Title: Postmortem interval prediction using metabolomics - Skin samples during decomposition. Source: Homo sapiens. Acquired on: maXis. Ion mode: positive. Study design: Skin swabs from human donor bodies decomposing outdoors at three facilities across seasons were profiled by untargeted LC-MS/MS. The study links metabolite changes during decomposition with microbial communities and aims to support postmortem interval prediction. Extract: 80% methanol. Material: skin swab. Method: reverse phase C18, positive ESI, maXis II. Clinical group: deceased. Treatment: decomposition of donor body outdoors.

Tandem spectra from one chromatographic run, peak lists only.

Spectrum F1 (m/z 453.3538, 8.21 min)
337.274 100
157.122 73
279.233 25
451.340 22
251.243 11
158.129 10
453.354 9
109.104 9
183.145 8
279.172 8
280.187 8
338.288 7
113.083 6
243.204 6

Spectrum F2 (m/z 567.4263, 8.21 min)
267.160 100
323.293 92
285.166 53
564.396 37
531.411 26
163.113 23
324.294 19
532.400 15
565.393 15
565.344 14
270.181 13
310.188 13
293.204 12
297.287 11

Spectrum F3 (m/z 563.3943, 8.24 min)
563.390 100
335.256 34
267.163 21
277.219 20
169.076 17
247.202 16
517.356 16
365.144 15
275.191 14
143.102 14
193.125 14
561.412 14
335.226 14
517.398 14

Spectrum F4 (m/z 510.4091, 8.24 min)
323.298 100
228.156 93
507.360 75
229.139 42
170.121 39
229.164 38
508.334 30
213.143 28
391.232 25
137.132 21
392.240 20
230.143 20
334.217 17
171.131 16

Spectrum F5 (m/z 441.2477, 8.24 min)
439.359 100
441.254 63
213.148 32
439.298 24
269.215 15
137.120 15
178.159 14
206.016 13
183.128 13
242.089 12
95.083 12
179.041 11
255.095 11
284.298 11

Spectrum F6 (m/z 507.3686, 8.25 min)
507.369 100
265.144 32
213.145 31
505.339 26
229.147 26
235.128 23
391.239 22
323.286 21
228.144 19
228.171 17
109.102 16
266.138 15
392.242 15
504.376 14

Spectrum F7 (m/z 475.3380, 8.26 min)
475.340 100
215.132 6
137.119 6
278.223 6
127.137 5
233.160 5
241.207 5
473.289 5
235.166 5
331.217 5
205.160 5
175.112 4
216.143 4
303.191 4

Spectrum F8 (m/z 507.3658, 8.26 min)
505.356 100
235.133 66
213.144 64
265.137 48
228.050 46
391.263 40
209.079 39
489.369 36
228.156 35
323.304 35
214.041 35
183.053 32
268.109 31
378.225 31

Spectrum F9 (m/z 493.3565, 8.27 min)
491.370 100
493.356 70
213.144 27
123.075 21
199.126 21
269.247 19
270.263 19
277.219 17
177.120 17
289.184 17
295.248 17
95.082 16
279.234 16
295.197 15

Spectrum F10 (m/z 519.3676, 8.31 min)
519.367 100
517.356 10
517.315 7
335.251 5
517.242 4
502.368 4
503.372 4
261.089 4
383.225 3
323.287 3
165.127 3
121.099 3
137.057 3
144.117 3

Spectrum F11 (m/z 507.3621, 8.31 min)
507.366 100
249.148 77
505.342 75
377.233 70
377.202 36
295.258 36
505.294 35
213.152 34
504.384 34
229.149 33
259.206 33
250.140 32
275.202 30
279.224 29

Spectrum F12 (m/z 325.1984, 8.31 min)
323.298 100
125.142 26
97.051 25
265.254 24
111.111 23
115.032 22
143.080 21
289.179 20
91.060 19
267.219 15
269.120 15
306.191 15
279.232 15
97.067 14

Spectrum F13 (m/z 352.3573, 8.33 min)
352.359 100
135.118 10
143.112 9
194.130 7
251.113 7
282.288 6
350.175 6
229.147 6
151.109 5
335.249 5
277.223 5
333.249 5
265.195 5
240.276 5

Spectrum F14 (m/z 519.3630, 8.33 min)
517.383 100
517.292 74
267.176 57
503.376 57
209.128 56
235.039 53
327.212 53
197.126 52
211.132 52
291.179 52
97.033 51
303.143 50
267.118 49
175.113 48

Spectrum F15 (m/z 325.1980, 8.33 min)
323.294 100
121.097 47
173.122 42
284.237 41
171.139 40
125.099 37
323.177 37
323.250 35
149.132 33
241.154 33
209.185 31
308.196 31
214.007 30
165.107 28

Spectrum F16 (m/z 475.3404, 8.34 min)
475.337 100
421.350 9
440.364 8
193.120 7
473.368 7
91.024 6
211.092 6
359.249 6
262.116 5
304.225 5
201.156 5
179.159 5
213.146 5
233.079 5

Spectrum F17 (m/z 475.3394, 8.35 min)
475.337 100
237.163 14
303.320 14
181.096 11
433.228 11
114.128 11
147.112 10
295.194 10
138.132 10
227.129 10
191.180 9
245.187 9
344.286 8
347.225 8

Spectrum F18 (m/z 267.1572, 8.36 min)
141.103 100
265.104 94
261.042 90
249.205 66
265.146 51
247.201 26

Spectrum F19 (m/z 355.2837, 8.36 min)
355.281 100
241.209 32
353.340 31
99.082 24
113.088 24
167.183 24
353.270 22
336.265 20
198.187 17
279.277 16
336.326 16
97.104 14
281.251 13
169.073 13

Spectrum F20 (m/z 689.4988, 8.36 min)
433.260 100
559.366 83
576.405 83
279.164 78
573.376 77
221.121 75
337.110 66
686.476 59
158.097 57
687.486 55
233.177 52
574.317 51
308.142 48
366.013 48

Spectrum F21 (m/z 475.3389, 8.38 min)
475.335 100
94.077 12
101.102 11
325.104 8
215.155 7
204.020 7
457.331 7
339.304 7
238.145 7
243.181 6
471.324 6
195.091 6
211.106 6
215.102 5

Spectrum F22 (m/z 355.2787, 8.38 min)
355.284 100
121.097 21
353.365 19
335.262 18
173.091 17
85.106 15
157.120 15
95.083 14
254.164 13
337.275 13
185.141 13
109.105 13
269.233 13
279.231 12

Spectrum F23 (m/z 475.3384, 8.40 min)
475.339 100
473.292 16
473.334 14
339.311 12
329.240 11
268.172 11
365.280 10
362.194 10
361.200 10
203.145 9
261.221 8
211.082 8
279.211 8
418.242 8

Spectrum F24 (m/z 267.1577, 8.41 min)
95.086 100
265.144 43
249.176 22

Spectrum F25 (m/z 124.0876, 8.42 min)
124.087 100
124.052 18
123.381 7
124.534 1

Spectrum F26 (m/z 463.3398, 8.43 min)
185.157 100
185.103 78
253.136 71
461.444 70
95.067 66
164.069 58
461.244 53
261.183 51
239.241 49
107.053 49
161.069 49
213.160 48
269.254 48
243.136 46

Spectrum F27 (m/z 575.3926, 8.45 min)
575.387 100
295.227 49
277.215 47
531.399 20
337.113 19
189.111 17
265.253 16
405.351 13
123.119 12
338.103 10
547.378 10
97.100 10
557.375 9
573.394 9

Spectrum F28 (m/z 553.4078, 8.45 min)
323.297 100
271.157 95
324.294 21
225.153 17
325.299 15
163.113 15
167.101 14
295.214 14
271.117 13
125.104 13
253.137 12
517.389 12
185.113 11
153.116 10

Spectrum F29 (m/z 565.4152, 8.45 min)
283.155 100
323.292 50
284.160 12
324.295 12
285.170 10
563.461 4
563.387 4
225.118 4
173.119 3
325.302 3
266.223 3
293.196 3
286.172 3
189.113 3

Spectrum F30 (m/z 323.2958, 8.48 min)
323.300 100
125.100 36
117.070 30
133.033 29
261.180 29
109.071 27
231.139 23
321.227 20
111.068 13
279.208 13

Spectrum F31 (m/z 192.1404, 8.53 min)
192.139 100
105.071 58
122.092 19
129.143 11
105.053 11
105.995 5

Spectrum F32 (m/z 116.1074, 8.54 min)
116.107 100
115.085 24

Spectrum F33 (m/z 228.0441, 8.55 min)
214.055 100
109.099 66
209.157 66
209.120 63
211.095 41
151.105 34
138.929 25

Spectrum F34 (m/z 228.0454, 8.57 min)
228.046 100
149.078 20
109.106 15
200.174 14
209.157 13
135.121 12
191.145 11
110.103 10

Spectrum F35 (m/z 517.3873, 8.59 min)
517.392 100
515.366 18
515.402 12
308.224 11
241.175 10
201.154 10
124.117 10
289.168 9
377.315 9
121.070 8
251.149 8
199.018 8
179.103 8
227.121 8

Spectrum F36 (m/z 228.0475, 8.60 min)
228.044 100
211.096 25
109.093 23
209.151 20
105.037 19
149.065 16
184.168 11
136.121 11

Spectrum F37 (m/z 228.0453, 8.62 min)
209.126 100
149.064 33
191.135 33
174.090 27
210.174 22
211.135 15
171.183 10
196.962 8

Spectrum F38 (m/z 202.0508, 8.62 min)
202.048 100
93.070 17
195.092 5

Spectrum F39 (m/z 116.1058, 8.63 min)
116.105 100
115.088 40

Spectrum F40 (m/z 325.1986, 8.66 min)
325.200 100
323.183 16
208.207 11
323.269 11
137.066 10
306.236 9
306.199 9
283.273 9
306.183 9
323.240 8
323.305 8
248.247 7
149.043 7
323.156 7

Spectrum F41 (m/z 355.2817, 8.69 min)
355.279 100
353.229 17
95.077 16
284.273 15
279.241 14
223.056 14
158.158 13
139.112 13
227.167 12
200.204 11
255.239 11
242.198 10
277.134 7
184.172 5

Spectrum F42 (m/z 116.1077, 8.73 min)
116.108 100
92.556 6

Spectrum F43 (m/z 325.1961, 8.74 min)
325.198 100
323.284 17
286.273 13
87.044 12
263.240 10
267.140 10
215.112 9
323.239 9
181.123 8
290.192 7
277.220 6
233.145 6
269.145 6
323.204 6

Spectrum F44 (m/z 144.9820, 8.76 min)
144.985 100
121.967 73
121.944 20
103.958 6

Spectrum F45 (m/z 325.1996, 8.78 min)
323.290 100
151.101 29
291.212 27
303.257 27
291.188 18
211.136 18
279.905 18
323.183 13
269.094 12
250.715 9

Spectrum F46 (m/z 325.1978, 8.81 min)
325.198 100
323.298 24
93.058 8
97.067 7
183.103 6
269.140 6
241.197 6
267.137 5
307.204 4
323.180 4
109.101 3

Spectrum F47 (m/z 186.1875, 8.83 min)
186.188 100
116.110 12
161.975 8

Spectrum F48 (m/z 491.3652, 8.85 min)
491.370 100
213.155 13
277.198 11
214.146 10
233.078 7
321.277 7
177.134 7
262.215 6
297.217 6
195.098 6
365.154 6
215.127 6
251.158 5
295.220 5

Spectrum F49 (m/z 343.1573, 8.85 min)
163.075 100
341.267 23
285.238 20
240.235 16
170.155 16
341.041 14
164.081 13
187.134 13
105.030 11
341.071 10
173.092 9
340.052 7
165.067 4
163.026 4

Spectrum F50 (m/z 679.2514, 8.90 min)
365.134 100
337.106 42
366.136 20
338.105 13
366.103 11
663.464 9
337.039 7
338.137 7
677.485 6
247.236 6
676.501 6
675.502 5
495.237 5
493.381 5

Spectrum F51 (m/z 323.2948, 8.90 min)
323.290 100
291.192 21
213.066 18
283.264 17
173.995 16
229.167 14
267.151 14
163.116 13
191.069 13
306.208 13
253.154 11
321.174 9
262.110 8
321.120 6

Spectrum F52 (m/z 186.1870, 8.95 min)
186.190 100
116.109 14
127.108 12
125.036 10
173.120 7

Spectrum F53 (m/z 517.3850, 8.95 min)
517.378 100
237.143 17
93.073 12
139.106 12
188.996 12
317.205 11
239.163 10
337.249 10
353.245 10
407.302 9
213.125 9
207.154 8
297.223 8
109.106 8

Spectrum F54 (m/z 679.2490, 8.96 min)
365.132 100
337.103 49
366.141 19
338.110 7
676.524 4
677.527 4
339.106 3
399.233 3
675.520 3
664.444 3
323.303 3
677.439 3
367.154 3
233.077 3

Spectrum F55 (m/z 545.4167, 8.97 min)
545.410 100
337.074 23
337.103 23
543.389 18
259.212 15
284.220 13
337.005 12
267.154 11
233.088 10
247.155 10
338.112 10
528.260 10
317.139 9
383.290 9

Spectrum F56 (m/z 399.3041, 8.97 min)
399.308 100
241.216 27
170.123 27
95.083 26
397.287 16
299.172 15
123.110 10
242.216 5

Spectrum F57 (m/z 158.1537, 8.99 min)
158.156 100
139.114 17

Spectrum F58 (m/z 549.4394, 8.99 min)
295.221 100
189.114 78
337.113 78
277.220 77
237.214 48
377.347 46
179.141 46
546.411 45
547.439 45
173.124 42
546.443 35
549.445 33
251.038 31
547.475 29

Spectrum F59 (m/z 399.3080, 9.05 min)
287.249 100
214.149 89
213.158 83
171.092 65
233.230 56
397.339 52
268.778 27
338.680 21
143.108 19

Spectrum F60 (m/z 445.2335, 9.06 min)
443.283 100
443.332 90
144.108 79
319.219 77
389.155 69
111.116 64
159.021 62
143.093 60
333.112 57
369.223 57
259.031 55
261.018 54
230.999 52
192.114 51
